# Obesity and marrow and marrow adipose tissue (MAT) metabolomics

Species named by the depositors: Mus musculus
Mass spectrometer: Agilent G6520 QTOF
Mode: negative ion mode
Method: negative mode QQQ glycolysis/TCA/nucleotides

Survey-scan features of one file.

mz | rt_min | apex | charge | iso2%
490.286 | 14.71 | 6.8e2 | - | -
250.979 | 14.73 | 6.6e2 | - | -
517.275 | 14.73 | 6.3e2 | - | -
407.278 | 14.73 | 5.9e2 | - | -
282.252 | 14.73 | 4.7e2 | - | -
505.277 | 14.74 | 7.8e2 | - | -
326.023 | 14.74 | 5.3e2 | - | -
473.269 | 14.74 | 5.1e2 | - | -
418.232 | 14.74 | 3.8e2 | - | -
311.172 | 14.74 | 3.6e2 | - | -
529.288 | 14.76 | 7.8e2 | - | -
663.346 | 14.76 | 5.3e2 | - | -
388.134 | 14.76 | 4.9e2 | - | -
546.309 | 14.76 | 4.4e2 | - | -
304.063 | 14.76 | 4.3e2 | - | -
358.158 | 14.76 | 3.3e2 | - | -
472.250 | 14.78 | 8.0e2 | - | -
442.867 | 14.78 | 5.9e2 | - | -
288.066 | 14.78 | 4.3e2 | - | -
607.354 | 14.78 | 3.7e2 | - | -
248.043 | 14.78 | 3.6e2 | - | -
402.996 | 14.79 | 8.1e2 | - | -
132.870 | 14.79 | 5.4e2 | - | -
372.134 | 14.79 | 4.8e2 | - | -
367.883 | 14.79 | 4.8e2 | - | -
168.990 | 14.79 | 4.6e2 | - | -
350.867 | 14.79 | 4.1e2 | - | -
338.897 | 14.79 | 3.4e2 | - | -
136.891 | 14.81 | 7.1e2 | - | -
490.281 | 14.81 | 6.3e2 | - | -
697.348 | 14.81 | 4.5e2 | - | -
511.288 | 14.81 | 3.7e2 | - | -
671.344 | 14.81 | 3.5e2 | - | -
445.231 | 14.81 | 3.5e2 | - | -
155.947 | 14.82 | 4.4e2 | - | -
212.928 | 14.82 | 4.1e2 | - | -
517.286 | 14.86 | 7.0e2 | - | -
173.957 | 14.86 | 4.3e2 | - | -
313.907 | 14.86 | 3.4e2 | - | -
253.218 | 14.87 | 7.9e2 | - | -
415.178 | 14.87 | 5.3e2 | - | -
491.261 | 14.87 | 4.2e2 | - | -
532.308 | 14.87 | 4.2e2 | - | -
259.923 | 14.87 | 4.0e2 | - | -
241.217 | 14.87 | 3.7e2 | - | -
367.063 | 14.87 | 3.4e2 | - | -
250.980 | 14.89 | 5.4e2 | - | -
214.915 | 14.89 | 3.1e2 | - | -
389.129 | 14.91 | 3.9e2 | - | -
304.063 | 14.91 | 3.7e2 | - | -
502.268 | 14.92 | 6.5e2 | - | -
119.032 | 14.92 | 5.8e2 | - | -
663.339 | 14.92 | 5.2e2 | - | -
367.887 | 14.92 | 5.0e2 | - | -
174.840 | 14.92 | 4.5e2 | - | -
661.375 | 14.92 | 3.8e2 | - | -
372.868 | 14.94 | 5.1e2 | - | -
314.908 | 14.94 | 3.7e2 | - | -
227.201 | 14.96 | 6.1e2 | - | -
335.903 | 14.96 | 5.1e2 | - | -
358.160 | 14.96 | 3.9e2 | - | -
504.292 | 14.97 | 7.2e2 | - | -
257.931 | 14.97 | 5.4e2 | - | -
473.264 | 14.97 | 5.2e2 | - | -
516.281 | 14.99 | 5.2e2 | - | -
330.921 | 14.99 | 4.5e2 | - | -
316.067 | 14.99 | 4.2e2 | - | -
388.132 | 14.99 | 3.8e2 | - | -
449.288 | 14.99 | 3.8e2 | - | -
468.247 | 14.99 | 3.3e2 | - | -
531.293 | 15.01 | 5.9e2 | - | -
235.920 | 15.01 | 4.8e2 | - | -
412.827 | 15.01 | 4.4e2 | - | -
418.220 | 15.01 | 3.8e2 | - | -
515.284 | 15.02 | 7.6e2 | - | -
289.908 | 15.02 | 7.1e2 | - | -
527.277 | 15.02 | 5.3e2 | - | -
505.281 | 15.04 | 7.7e2 | - | -
176.045 | 15.04 | 6.7e2 | - | -
471.261 | 15.04 | 6.0e2 | - | -
530.305 | 15.04 | 4.6e2 | - | -
543.296 | 15.04 | 3.5e2 | - | -
529.293 | 15.06 | 8.6e2 | - | -
462.275 | 15.06 | 7.0e2 | - | -
288.069 | 15.06 | 4.4e2 | - | -
130.087 | 15.06 | 4.0e2 | - | -
368.885 | 15.06 | 3.6e2 | - | -
404.995 | 15.06 | 3.0e2 | - | -
209.936 | 15.07 | 8.1e2 | - | -
119.037 | 15.07 | 6.6e2 | - | -
419.210 | 15.07 | 4.4e2 | - | -
132.868 | 15.07 | 3.9e2 | - | -
486.259 | 15.09 | 7.1e2 | - | -
304.066 | 15.09 | 5.1e2 | - | -
341.036 | 15.09 | 5.0e2 | - | -
331.102 | 15.09 | 4.6e2 | - | -
201.803 | 15.09 | 4.1e2 | - | -
486.252 | 15.11 | 6.9e2 | - | -
446.241 | 15.11 | 5.8e2 | - | -
259.923 | 15.11 | 4.2e2 | - | -
